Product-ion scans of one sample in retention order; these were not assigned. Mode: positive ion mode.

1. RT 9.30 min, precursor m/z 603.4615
{169.0778, 3789}
{171.0928, 2641}
{185.0765, 1870}
{187.0908, 2126}
{195.0955, 2629}
{197.0749, 5644}
{213.1085, 4987}
{225.0571, 1832}
{231.1215, 1857}
{245.1379, 1964}
{279.1590, 4655}
{297.1719, 5312}
{311.1874, 1656}
{329.2010, 5000}
{493.2668, 1970}
{600.4639, 2849}
{601.4750, 9999}
{603.4539, 4108}

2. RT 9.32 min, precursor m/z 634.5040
{119.0568, 1959}
{131.0580, 1752}
{149.0709, 3341}
{159.0542, 1926}
{159.0917, 1949}
{161.0726, 2056}
{161.1100, 1796}
{175.0899, 3372}
{187.0916, 1763}
{211.1289, 2514}
{227.1255, 1665}
{297.1700, 3178}
{381.1982, 2590}
{575.4235, 9999}
{576.4323, 3731}
{577.4210, 2166}
{631.4857, 6095}
{632.4583, 3883}

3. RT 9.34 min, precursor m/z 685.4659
{84.9943, 432}
{350.2931, 1149}
{369.1949, 1561}
{370.1990, 283}
{375.2391, 292}
{387.2075, 264}
{414.2986, 310}
{429.2191, 2095}
{430.2253, 446}
{438.2912, 260}
{625.4507, 427}
{628.4584, 350}
{682.4966, 366}
{682.5959, 2015}
{683.4223, 370}
{683.4883, 1318}
{683.6009, 962}
{685.4661, 9999}

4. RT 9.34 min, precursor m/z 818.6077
{104.0759, 1284}
{128.1168, 567}
{132.0732, 798}
{146.9563, 2035}
{184.0517, 3957}
{613.5551, 1330}
{635.5405, 2824}
{636.5401, 1593}
{759.5325, 9999}
{760.5348, 4475}
{761.5406, 1149}
{762.5546, 494}
{798.5923, 2176}
{799.5969, 1493}
{800.6024, 521}
{815.6100, 893}
{816.6002, 7323}
{818.6106, 7153}

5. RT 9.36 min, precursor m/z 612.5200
{84.9943, 1828}
{95.0526, 163}
{97.0689, 214}
{109.0703, 136}
{144.0754, 378}
{177.1413, 606}
{195.1546, 744}
{239.2198, 481}
{257.2335, 344}
{267.1458, 197}
{297.1942, 2413}
{298.1978, 498}
{355.1790, 214}
{356.2726, 235}
{357.1949, 688}
{359.2171, 139}
{610.5052, 779}
{612.5187, 9999}

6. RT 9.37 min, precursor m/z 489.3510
{125.0353, 69}
{137.0313, 68}
{179.0820, 175}
{179.1192, 57}
{210.1682, 67}
{213.0938, 60}
{232.0886, 72}
{233.0433, 57}
{233.0972, 1886}
{234.1014, 218}
{235.1101, 85}
{251.1093, 70}
{251.1509, 55}
{487.2501, 80}
{487.3018, 73}
{487.3627, 218}
{487.4094, 231}
{489.3512, 9999}

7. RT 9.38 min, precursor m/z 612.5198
{84.9943, 2016}
{95.0533, 236}
{97.0688, 285}
{109.0714, 193}
{144.0764, 360}
{177.1413, 624}
{195.1541, 671}
{239.2198, 348}
{257.2326, 422}
{267.1452, 200}
{297.1939, 2527}
{298.1963, 432}
{355.1798, 269}
{356.2722, 243}
{357.1955, 1059}
{358.1988, 212}
{610.5039, 756}
{612.5200, 9999}

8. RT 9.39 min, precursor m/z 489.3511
{85.0683, 482}
{93.0375, 815}
{119.0559, 489}
{120.0611, 530}
{121.0717, 503}
{133.0713, 496}
{137.0714, 482}
{158.9393, 530}
{160.0997, 482}
{179.0901, 876}
{184.0431, 496}
{233.1002, 1209}
{234.1049, 550}
{301.1655, 530}
{431.2272, 496}
{487.3636, 1861}
{487.4013, 1474}
{489.3503, 9999}

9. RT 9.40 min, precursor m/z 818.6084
{86.0620, 705}
{104.0756, 1398}
{132.0743, 731}
{146.9557, 2956}
{184.0520, 7392}
{497.3960, 955}
{613.5566, 1688}
{614.5607, 733}
{635.5375, 3020}
{636.5430, 1466}
{759.5327, 9999}
{760.5394, 4904}
{761.5431, 1429}
{798.5907, 2494}
{799.5970, 1396}
{815.6063, 728}
{816.6035, 6879}
{818.6072, 7939}

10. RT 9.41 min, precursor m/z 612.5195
{84.9942, 2219}
{95.0528, 226}
{97.0699, 270}
{109.0714, 186}
{144.0765, 378}
{177.1417, 656}
{195.1545, 659}
{239.2201, 393}
{257.2349, 275}
{267.1466, 188}
{297.1938, 2536}
{298.1973, 412}
{355.1789, 430}
{356.2699, 261}
{357.1940, 574}
{609.5074, 262}
{610.5067, 646}
{612.5198, 9999}

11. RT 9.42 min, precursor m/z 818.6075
{86.0631, 917}
{104.0755, 1382}
{146.9568, 3188}
{184.0521, 9721}
{497.3912, 833}
{613.5522, 1462}
{614.5589, 881}
{635.5374, 3332}
{636.5443, 1399}
{759.5335, 9999}
{760.5371, 6152}
{761.5373, 1304}
{763.5095, 632}
{798.5937, 2413}
{799.6031, 1631}
{815.5978, 952}
{816.6055, 7475}
{818.6086, 8027}

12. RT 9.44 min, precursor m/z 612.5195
{84.9942, 2192}
{85.9983, 182}
{121.0712, 228}
{144.0764, 606}
{177.1427, 495}
{195.1537, 852}
{239.2197, 460}
{257.2340, 324}
{267.1441, 197}
{297.1939, 3015}
{298.1977, 493}
{356.2686, 192}
{357.1943, 238}
{359.2188, 272}
{609.5040, 239}
{610.4349, 186}
{610.5033, 972}
{612.5189, 9999}

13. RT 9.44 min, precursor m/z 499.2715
{99.0494, 206}
{123.0153, 405}
{177.0657, 281}
{181.0666, 201}
{184.8683, 273}
{197.0641, 336}
{203.1608, 212}
{242.1724, 207}
{485.3242, 179}
{497.2732, 262}
{497.3186, 267}
{497.3916, 8778}
{499.2709, 9999}

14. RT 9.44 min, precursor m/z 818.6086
{86.0623, 821}
{104.0756, 1378}
{146.9567, 2663}
{184.0521, 9999}
{185.0554, 960}
{339.1832, 806}
{341.2002, 697}
{613.5566, 1388}
{635.5383, 2798}
{636.5403, 1476}
{759.5334, 9071}
{760.5369, 4782}
{761.5427, 1007}
{798.5980, 2049}
{799.6024, 1620}
{815.5745, 669}
{816.6038, 5981}
{818.6083, 7973}

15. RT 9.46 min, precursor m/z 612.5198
{84.9942, 2575}
{95.0538, 194}
{97.0689, 274}
{121.0741, 257}
{144.0771, 651}
{177.1420, 583}
{195.1542, 882}
{239.2201, 438}
{257.2350, 342}
{297.1941, 2595}
{298.1976, 421}
{355.1803, 256}
{355.2172, 214}
{357.1945, 217}
{359.2135, 365}
{609.3406, 192}
{610.5037, 1056}
{612.5187, 9999}

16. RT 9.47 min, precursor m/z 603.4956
{109.0721, 80}
{147.0934, 86}
{343.2149, 185}
{344.2165, 182}
{345.1994, 84}
{345.2237, 107}
{347.2457, 304}
{353.1956, 83}
{474.3552, 78}
{515.4020, 256}
{516.4109, 865}
{517.4132, 235}
{585.4858, 198}
{586.4856, 108}
{599.4622, 147}
{600.4673, 3518}
{601.4701, 1589}
{603.4955, 9999}

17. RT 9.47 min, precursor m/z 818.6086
{86.0622, 821}
{104.0753, 1150}
{132.0755, 516}
{146.9561, 2254}
{184.0523, 9999}
{185.0555, 482}
{613.5575, 1282}
{635.5372, 2409}
{636.5432, 1306}
{759.5322, 7035}
{760.5369, 4013}
{761.5374, 1094}
{763.5153, 475}
{798.5947, 1959}
{799.5980, 1100}
{815.5845, 644}
{816.6026, 4477}
{818.6085, 5873}

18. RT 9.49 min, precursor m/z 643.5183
{95.0528, 421}
{256.2489, 551}
{262.2381, 6274}
{263.2414, 1599}
{264.2533, 588}
{280.2497, 2737}
{281.2547, 540}
{334.2987, 499}
{500.4801, 9472}
{501.4835, 3811}
{502.4895, 1262}
{518.4907, 9999}
{519.4934, 3808}
{520.5007, 1437}
{625.5049, 444}
{640.4513, 651}
{640.9444, 428}
{641.4403, 550}

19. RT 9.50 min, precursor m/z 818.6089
{86.0620, 1096}
{104.0760, 948}
{146.9566, 1694}
{184.0522, 9999}
{185.0558, 897}
{613.5546, 989}
{614.5646, 630}
{635.5372, 2403}
{636.5427, 1302}
{759.5337, 8588}
{760.5370, 3925}
{761.5430, 1103}
{798.5958, 1846}
{799.6010, 1189}
{800.6088, 514}
{815.5849, 828}
{816.6053, 5043}
{818.6074, 6508}

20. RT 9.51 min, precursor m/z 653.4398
{84.9946, 304}
{207.0813, 189}
{293.1746, 435}
{337.1677, 5551}
{338.1716, 1247}
{339.1734, 201}
{353.1993, 265}
{397.1917, 7363}
{398.1944, 1770}
{399.2023, 392}
{514.4986, 224}
{532.5063, 240}
{593.4183, 1579}
{594.4213, 802}
{595.4257, 193}
{650.5385, 330}
{651.5372, 213}
{653.4393, 9999}

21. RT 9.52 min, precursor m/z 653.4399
{84.9945, 187}
{175.0903, 189}
{207.0807, 240}
{293.1750, 421}
{337.1674, 5956}
{338.1707, 1293}
{339.1754, 215}
{353.2003, 365}
{397.1915, 7143}
{398.1953, 2016}
{399.2017, 338}
{593.4169, 1664}
{594.4214, 762}
{650.5361, 203}
{653.4395, 9999}

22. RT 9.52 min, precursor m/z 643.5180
{83.0526, 352}
{95.0525, 450}
{126.0036, 362}
{262.2382, 6591}
{263.2409, 1477}
{264.2543, 809}
{280.2494, 2074}
{281.2534, 389}
{334.3018, 449}
{500.4790, 8857}
{501.4832, 4021}
{502.4906, 1446}
{518.4905, 9999}
{519.4930, 3686}
{520.5026, 1399}
{625.5045, 409}
{640.4520, 542}
{641.4444, 746}

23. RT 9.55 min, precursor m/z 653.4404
{84.9942, 866}
{207.0798, 558}
{293.1740, 821}
{337.1686, 7162}
{338.1706, 1781}
{339.1803, 770}
{339.2417, 577}
{353.1968, 560}
{397.1921, 9042}
{398.1947, 2315}
{399.2037, 1052}
{514.4930, 743}
{532.5051, 867}
{593.4171, 1896}
{594.4188, 801}
{650.5343, 1170}
{651.5362, 654}
{653.4408, 9999}

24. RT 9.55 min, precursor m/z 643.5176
{95.0527, 505}
{262.2379, 7309}
{263.2423, 1196}
{264.2520, 941}
{280.2500, 2522}
{281.2532, 570}
{334.2998, 457}
{355.1768, 437}
{387.2392, 1125}
{500.4788, 9970}
{501.4823, 3506}
{502.4917, 1064}
{518.4898, 9999}
{519.4926, 3613}
{520.5030, 1280}
{640.4482, 554}
{641.4337, 882}
{641.4745, 950}

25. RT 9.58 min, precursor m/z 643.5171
{245.2097, 469}
{262.2383, 6635}
{263.2406, 1097}
{264.2543, 880}
{280.2504, 2580}
{281.2535, 637}
{334.3026, 582}
{337.1679, 1111}
{387.2435, 2040}
{500.4797, 9999}
{501.4836, 4797}
{502.4903, 1671}
{518.4906, 9945}
{519.4934, 3742}
{520.5046, 1828}
{625.5071, 539}
{641.4260, 699}
{641.4701, 803}

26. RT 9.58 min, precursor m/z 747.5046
{184.0522, 9999}
{185.0556, 744}
{353.2968, 393}
{491.2557, 436}
{497.3049, 908}
{498.3108, 253}
{603.5317, 330}
{744.6019, 331}
{745.5989, 424}
{747.5043, 6284}

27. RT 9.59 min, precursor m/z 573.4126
{121.0750, 224}
{123.0128, 316}
{161.1103, 191}
{203.1234, 253}
{277.1682, 612}
{299.1492, 2002}
{300.1547, 506}
{315.1831, 280}
{317.1601, 1843}
{317.1925, 329}
{318.1648, 336}
{319.1742, 297}
{495.3831, 298}
{555.3999, 3823}
{556.4036, 1333}
{557.4034, 373}
{571.4291, 886}
{573.4114, 9999}

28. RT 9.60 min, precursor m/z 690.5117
{275.1872, 143}
{325.2667, 108}
{374.2931, 1422}
{375.2980, 450}
{376.3045, 303}
{385.2279, 105}
{438.2958, 3767}
{439.2986, 900}
{440.2932, 169}
{556.4283, 132}
{626.5117, 3076}
{627.5167, 1429}
{628.5213, 321}
{675.4858, 126}
{687.4811, 500}
{687.5419, 154}
{688.4915, 257}
{690.5114, 9999}

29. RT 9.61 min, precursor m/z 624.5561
{369.1951, 578}
{393.9641, 275}
{455.9815, 203}
{475.9892, 312}
{477.9858, 412}
{540.0043, 1191}
{558.0137, 343}
{622.0286, 9999}
{623.0313, 1795}

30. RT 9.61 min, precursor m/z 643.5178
{95.0529, 603}
{262.2384, 5390}
{263.2424, 1191}
{264.2537, 729}
{280.2504, 2683}
{281.2544, 633}
{356.1850, 629}
{387.2461, 394}
{500.4800, 9999}
{501.4833, 3466}
{502.4924, 1633}
{503.4957, 663}
{518.4894, 9174}
{519.4938, 3764}
{520.5020, 1921}
{521.5092, 523}
{640.4658, 460}
{641.4755, 1150}

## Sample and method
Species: Sarcophyton glaucum
Mass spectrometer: maXis
Strain: S. glaucum clade F
Latitude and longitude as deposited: 7.27 N, 134.53 E
Setting: Short Drop-Off
Material: soft coral crude extract
Method: C18 reverse phase, ESI positive, maXis
Extract: dichloromethane-methanol (1:1)
Title: Sarcophyton coral samples from Palau
Keywords: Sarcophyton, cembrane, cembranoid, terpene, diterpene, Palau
